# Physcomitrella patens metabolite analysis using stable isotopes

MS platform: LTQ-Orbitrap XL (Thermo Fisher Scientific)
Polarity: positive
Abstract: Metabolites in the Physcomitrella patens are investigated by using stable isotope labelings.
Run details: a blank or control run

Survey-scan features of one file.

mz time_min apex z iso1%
525.376 56.58 1.0e4 - -
714.550 56.58 9.2e3 - -
460.363 56.58 8.2e3 - -
600.484 56.58 6.9e3 - -
716.567 56.58 6.9e3 - -
428.249 56.58 6.7e3 - -
622.416 56.58 6.5e3 - -
468.390 56.63 3.1e4 - -
665.423 56.63 2.7e4 1 47
758.276 56.63 2.3e4 - -
1160.342 56.63 2.2e4 1 104
806.458 56.63 1.7e4 - -
802.567 56.63 1.4e4 - -
1163.341 56.63 1.2e4 1 62
855.206 56.63 1.2e4 - -
1220.345 56.63 1.0e4 - -
560.416 56.63 9.4e3 - -
406.353 56.63 9.3e3 - -
692.494 56.63 9.2e3 - -
638.608 56.63 8.3e3 - -
1078.819 56.63 8.3e3 - -
542.317 56.63 6.8e3 - -
580.333 56.63 6.8e3 - -
624.556 56.63 6.5e3 - -
486.823 56.67 3.5e4 1 22
816.583 56.67 2.5e4 - -
354.337 56.67 1.7e4 - -
546.437 56.67 1.6e4 - -
712.470 56.67 1.1e4 - -
683.463 56.67 1.0e4 - -
410.275 56.67 7.2e3 - -
372.347 56.72 3.6e4 - -
435.360 56.72 3.1e4 - -
788.552 56.72 2.2e4 - -
741.505 56.72 1.6e4 - -
510.488 56.72 1.3e4 - -
451.382 56.72 1.2e4 - -
1236.361 56.72 8.3e3 - -
642.494 56.72 7.1e3 - -
244.190 56.76 3.5e4 - -
525.855 56.76 2.0e4 - -
228.196 56.76 1.9e4 - -
517.392 56.81 3.2e4 - -
529.847 56.81 2.9e4 - -
225.029 56.84 3.4e4 - -
313.905 56.84 2.8e4 - -
331.916 56.84 2.7e4 - -
133.927 56.84 2.6e4 - -
